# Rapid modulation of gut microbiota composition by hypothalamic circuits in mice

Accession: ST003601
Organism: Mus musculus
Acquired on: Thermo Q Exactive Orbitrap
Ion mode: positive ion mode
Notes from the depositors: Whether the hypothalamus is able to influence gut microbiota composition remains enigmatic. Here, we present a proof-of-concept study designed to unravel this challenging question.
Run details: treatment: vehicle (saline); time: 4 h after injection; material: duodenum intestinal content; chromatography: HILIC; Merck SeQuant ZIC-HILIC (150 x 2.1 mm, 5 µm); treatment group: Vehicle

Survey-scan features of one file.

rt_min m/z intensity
13.94 190.0823 1.8e5
13.94 84.0663 7.5e4
13.94 294.1293 6.6e4
13.94 560.3185 5.3e4
13.94 186.9810 5.1e4
13.94 95.0635 4.9e4
13.94 374.3259 4.9e4
13.94 172.1081 3.5e4
13.94 81.0337 3.2e4
13.99 303.1449 3.8e5
13.99 245.1857 2.2e5
13.99 387.2712 1.6e5
13.99 142.9480 1.0e5
13.99 164.0082 6.6e4
13.99 92.0369 4.7e4
13.99 168.1131 3.8e4
13.99 195.0876 3.8e4
14.05 133.0970 2.7e5
14.05 425.2506 2.2e5
14.05 114.0791 7.8e4
14.05 114.0510 7.3e4
14.05 179.0637 5.9e4
14.05 123.0994 5.7e4
14.05 255.1336 5.6e4
14.05 228.1223 5.1e4
14.05 560.0782 5.0e4
14.05 158.9640 3.7e4
14.10 72.0809 8.0e5
14.10 334.6627 2.4e5
14.10 90.0583 2.2e5
14.10 90.0578 2.2e5
14.10 391.2366 1.3e5
14.10 718.3982 1.1e5
14.10 106.0685 7.9e4
14.10 100.0393 4.5e4
14.10 162.0583 4.3e4
14.10 100.0505 3.6e4
14.10 137.1073 3.5e4
14.15 123.0553 1.4e6
14.15 136.0482 6.8e5
14.15 60.0811 2.8e5
14.15 220.0927 2.1e5
14.15 114.0740 1.9e5
14.15 90.9767 8.1e4
14.15 456.2926 6.7e4
14.15 217.1546 5.0e4
14.15 417.2452 4.8e4
14.15 99.0424 4.6e4
14.21 441.2453 8.3e4
14.21 377.3242 5.1e4
14.21 199.0012 4.7e4
14.21 223.9884 3.9e4
14.26 105.0699 7.3e4
14.26 420.2270 6.7e4
14.26 209.9460 6.2e4
14.26 156.0655 5.6e4
14.31 137.0458 1.8e6
14.31 359.2649 7.9e5
14.31 342.1557 3.2e5
14.31 70.0653 2.9e5
14.31 107.9670 2.1e5
14.31 301.1868 1.9e5
14.31 370.2083 1.3e5
14.31 173.0785 1.1e5
14.31 632.3398 9.9e4
14.31 532.2701 7.3e4
14.31 148.9935 6.0e4
14.31 119.0831 5.6e4
14.31 80.9480 5.4e4
14.31 230.1860 4.6e4
14.31 202.1549 4.4e4
14.31 173.1285 3.6e4
14.37 197.1032 8.5e4
14.37 123.9408 5.1e4
14.42 114.0629 8.5e5
14.42 287.1169 7.4e5
14.42 269.1604 6.5e5
14.42 61.0399 3.3e5
14.42 114.0986 3.3e5
14.42 340.1976 1.9e5
14.42 186.0760 1.2e5
14.42 132.1130 9.6e4
14.42 81.0643 6.1e4
14.42 123.0988 5.8e4
14.47 83.0803 2.3e5
14.47 127.0325 1.5e5
14.47 114.0754 1.2e5
14.47 102.0662 1.0e5
14.47 96.0574 5.8e4
14.47 300.2895 4.2e4
14.47 474.2665 4.1e4
14.53 184.0803 1.4e6
14.53 184.1388 7.0e5
14.53 184.0554 4.1e5
14.53 184.0894 3.7e5
14.53 367.1583 2.5e5
14.53 83.0397 2.3e5
14.53 110.0600 1.2e5
14.53 786.5991 1.1e5
14.53 485.6314 1.1e5
14.53 286.5969 8.9e4
14.53 283.9978 7.7e4
14.53 325.0246 6.7e4
14.53 132.1425 4.0e4
14.58 185.0707 1.6e6
14.58 64.0160 1.4e6
14.58 124.9998 1.3e6
14.58 297.1319 1.3e6
14.58 62.0603 1.2e6
14.58 222.0290 1.2e6
14.58 389.1207 9.5e5
14.58 72.0808 8.2e5
14.58 177.1023 6.7e5
14.58 115.0865 5.9e5
14.58 131.0815 4.4e5
14.58 121.0648 3.7e5
14.58 733.2722 3.7e5
14.58 166.0263 3.6e5
14.58 641.7380 3.2e5
14.58 60.0811 3.0e5
14.58 572.1874 2.9e5
14.58 75.0571 2.1e5
14.58 187.1073 2.0e5
14.58 302.5656 2.0e5
14.58 89.0709 1.9e5
14.58 550.7065 1.8e5
14.58 91.7833 1.8e5
14.58 405.0944 1.5e5
14.58 161.1073 1.3e5
14.58 652.7297 1.3e5
14.58 224.0271 1.3e5
14.58 140.0107 1.3e5
14.58 132.0966 1.2e5
14.58 201.1234 1.0e5
14.58 142.0612 1.0e5
14.58 770.8466 9.7e4
14.58 154.0723 8.5e4
14.58 149.0743 8.4e4
14.58 117.1023 8.1e4
14.58 123.0917 7.2e4
14.58 87.0553 6.8e4
14.58 114.0489 6.8e4
14.58 326.1815 6.4e4
14.58 90.0596 6.3e4
14.58 159.1240 6.0e4
14.58 118.0652 5.9e4
14.58 139.0947 5.6e4
14.58 92.0023 5.4e4
14.58 114.0854 5.4e4
14.63 83.0630 6.9e5
14.63 184.1418 6.5e5
14.63 184.0081 6.3e5
14.63 114.0996 2.9e5
14.63 561.1961 2.4e5
14.63 117.0657 2.2e5
14.63 83.0810 2.1e5
14.63 469.6629 2.0e5
14.63 184.0964 1.4e5
14.63 121.0841 1.3e5
14.63 184.0457 1.3e5
14.63 175.1074 1.1e5
14.63 205.0972 1.1e5
14.63 154.0974 8.6e4
14.63 222.1488 7.8e4
14.63 103.0543 5.1e4
14.63 142.0974 5.1e4
14.68 114.0911 1.3e5
14.68 160.1332 6.5e4
14.79 269.1605 4.6e5
14.79 428.2869 1.0e5
14.84 79.9897 9.3e5
14.84 198.1236 8.8e5
14.84 114.0982 2.6e5
14.84 227.6549 4.9e4
14.90 64.0160 1.8e6
14.90 322.1870 9.5e5
14.90 114.0331 3.1e5
14.90 385.2556 6.5e4
14.90 460.2330 4.0e4
14.90 98.0713 3.7e4
14.95 374.2395 3.7e5
14.95 331.2335 3.3e5
14.95 356.1923 3.3e5
14.95 300.6822 2.2e5
14.95 101.0596 5.4e4
14.95 212.1029 4.6e4
14.95 178.1057 4.4e4
14.95 171.1127 4.4e4
14.95 304.0314 3.6e4
15.00 100.0757 1.7e6
15.00 72.0808 1.1e6
15.00 114.0621 9.4e5
15.00 114.0696 8.7e5
15.00 94.0621 8.2e5
15.00 395.2285 8.0e5
15.00 86.0964 6.8e5
15.00 114.0717 4.1e5
15.00 160.0968 4.0e5
15.00 70.0653 3.5e5
15.00 227.1137 3.2e5
15.00 634.3222 2.5e5
15.00 457.2402 2.2e5
15.00 365.2180 2.1e5
15.00 150.0760 2.0e5
15.00 359.2395 1.8e5
15.00 128.0818 1.8e5
15.00 225.1230 1.7e5
15.00 134.1061 1.1e5
15.00 138.1157 1.0e5
15.00 87.0440 1.0e5
15.00 118.0906 9.8e4
15.00 121.0841 9.6e4
15.00 176.1029 7.1e4
15.00 119.0832 6.9e4
15.00 118.0749 5.6e4
15.00 402.2706 4.9e4
15.00 300.2891 4.8e4
15.00 145.0970 4.7e4
15.00 92.1102 4.6e4
15.00 126.1024 4.2e4
15.00 147.0845 3.5e4
15.06 262.0504 1.2e5
15.06 487.0877 5.8e4
15.11 114.0704 1.1e6
15.11 197.1032 3.9e5
15.11 157.0607 3.7e5
15.11 322.2121 2.8e5
15.11 304.0224 2.5e5
15.11 86.0600 2.5e5
15.11 169.0607 2.1e5
15.11 205.1544 1.4e5
15.11 142.9385 1.3e5
15.11 93.0651 1.1e5
15.11 157.0972 9.4e4
15.11 219.1338 8.4e4
15.11 326.0043 7.9e4
15.11 137.9832 6.8e4
15.11 78.0460 6.6e4
15.11 122.0272 5.3e4
15.11 183.9651 5.1e4
15.11 156.1018 4.4e4
15.11 183.1129 3.7e4
15.11 150.0914 3.4e4
15.16 294.1809 8.9e5
15.16 114.0996 3.0e5
15.16 361.2439 1.6e5
15.16 389.2500 1.5e5
15.16 389.2352 1.2e5
15.16 171.0764 8.7e4
15.16 114.0514 7.3e4
15.16 271.0745 5.7e4
15.16 154.0862 5.7e4
15.16 143.1179 5.5e4
15.16 164.9204 5.3e4
15.16 199.1077 4.4e4
15.16 174.1124 3.9e4
15.16 170.1175 3.6e4
15.22 361.1976 1.4e5
15.22 345.2492 1.1e5
15.22 533.3284 9.7e4
15.22 471.2919 6.4e4
15.22 149.0711 4.6e4
15.22 252.1439 4.0e4
15.22 113.1073 3.2e4
15.27 357.2490 6.8e4
15.27 127.0614 4.8e4
15.32 67.0418 4.5e5
15.32 326.1819 1.9e5
15.32 412.1128 1.6e5
15.32 176.1281 7.2e4
15.32 291.0325 7.1e4
15.32 735.3705 6.7e4
15.32 447.0673 6.6e4
15.32 228.1222 5.9e4
15.32 396.3101 4.7e4
15.32 137.1073 3.7e4
15.32 406.2947 3.6e4
15.32 228.1340 3.5e4
15.38 319.1397 1.6e6
15.38 288.2027 1.3e6
15.38 88.0757 8.1e5
15.38 141.1134 7.3e5
15.38 84.0574 4.4e5
15.38 114.0339 3.3e5
15.38 331.2336 3.1e5
15.38 188.1393 2.2e5
15.38 184.1080 1.3e5
15.38 97.0396 8.0e4
15.38 200.1029 7.8e4
15.38 209.9460 6.3e4
15.38 432.2803 6.3e4
15.38 81.0252 5.8e4
15.38 114.0434 5.4e4
15.38 220.1078 5.3e4
15.38 310.3097 3.4e4
15.43 189.1345 2.1e5
15.43 359.2395 1.1e5
15.43 375.2356 1.0e5
15.43 74.0713 9.8e4
15.43 199.0012 5.6e4
15.43 142.0974 3.3e4
15.48 490.2869 1.1e5
15.53 260.1966 1.4e6
15.53 72.0809 6.9e5
15.53 317.2180 4.2e5
15.53 347.2286 2.3e5
15.53 361.2440 2.3e5
15.53 146.6045 1.4e5
15.53 147.0435 1.0e5
15.53 426.3212 5.6e4
15.53 172.1331 4.1e4
15.53 145.0971 4.1e4
15.53 204.1230 3.8e4
15.53 158.0924 3.3e4
15.59 190.0974 3.4e5
15.59 114.0346 2.5e5
15.59 181.1083 5.3e4
15.59 324.2892 4.3e4
15.59 99.0424 4.2e4
15.59 172.1524 3.3e4
15.64 90.0520 1.2e5
15.64 442.2771 6.7e4
15.64 63.0636 3.3e4
15.69 132.0768 9.1e5
15.69 67.0418 4.2e5
15.69 107.9669 2.1e5
15.69 152.0360 1.2e5
15.69 131.1179 1.2e5
15.69 192.0618 1.1e5
15.69 383.2035 1.1e5
15.69 90.9766 7.8e4
15.69 140.0705 7.2e4
15.69 123.9408 6.5e4
15.69 142.9480 6.1e4
15.69 94.0451 5.9e4
15.69 308.0908 5.7e4
15.69 89.0791 5.2e4
15.69 214.1185 4.9e4
15.69 92.0368 4.5e4
15.69 242.1496 4.4e4
15.69 168.0254 4.3e4
15.69 531.3127 4.2e4
15.69 167.0484 4.0e4
15.69 197.1285 3.9e4
15.69 131.1204 3.8e4
15.69 189.1022 3.5e4
15.69 105.1103 3.2e4
15.75 151.0352 9.0e5
15.75 114.0984 2.8e5
15.75 114.0813 5.7e4
15.75 110.0082 4.7e4
15.75 122.0272 4.4e4
15.75 154.9901 4.1e4
15.75 502.4975 3.9e4
15.80 255.1449 8.2e5
15.80 374.2393 2.9e5
15.80 286.1395 1.5e5
15.80 345.2241 1.4e5
15.80 783.4355 1.2e5
15.80 103.9553 4.3e4
15.80 87.0440 4.1e4
15.80 85.0607 3.8e4
15.80 132.1422 3.2e4
15.85 74.0601 1.6e6
15.85 388.2548 2.4e5
15.85 165.0510 2.3e5
15.85 414.2708 7.6e4
15.85 185.0920 4.8e4
15.85 168.0654 4.4e4
15.85 114.0861 4.3e4
15.85 183.0845 3.4e4
15.85 112.0394 3.2e4
15.91 141.1135 7.0e5
15.91 347.2286 4.1e5
15.91 435.2343 6.4e4
15.91 199.9752 5.5e4
15.91 137.0512 4.5e4
15.91 158.9640 3.6e4
15.91 219.1340 3.6e4
15.91 72.0445 3.3e4
15.96 271.1524 9.6e5
15.96 541.2980 5.2e5
15.96 171.0957 2.8e5
15.96 418.2654 2.3e5
15.96 192.0741 1.1e5
15.96 148.9935 8.8e4
15.96 81.0482 5.7e4
16.01 260.1966 1.3e6
16.06 259.0857 9.8e5
16.06 114.0629 6.2e5
16.06 114.0910 1.3e5
16.06 331.2085 8.6e4
16.06 202.1550 5.8e4
16.06 123.0992 5.3e4
16.06 137.1073 4.4e4
16.06 636.5541 4.0e4
16.12 164.0847 1.1e6
16.12 79.9898 9.3e5
16.12 88.0757 8.8e5
16.12 157.0739 8.7e5
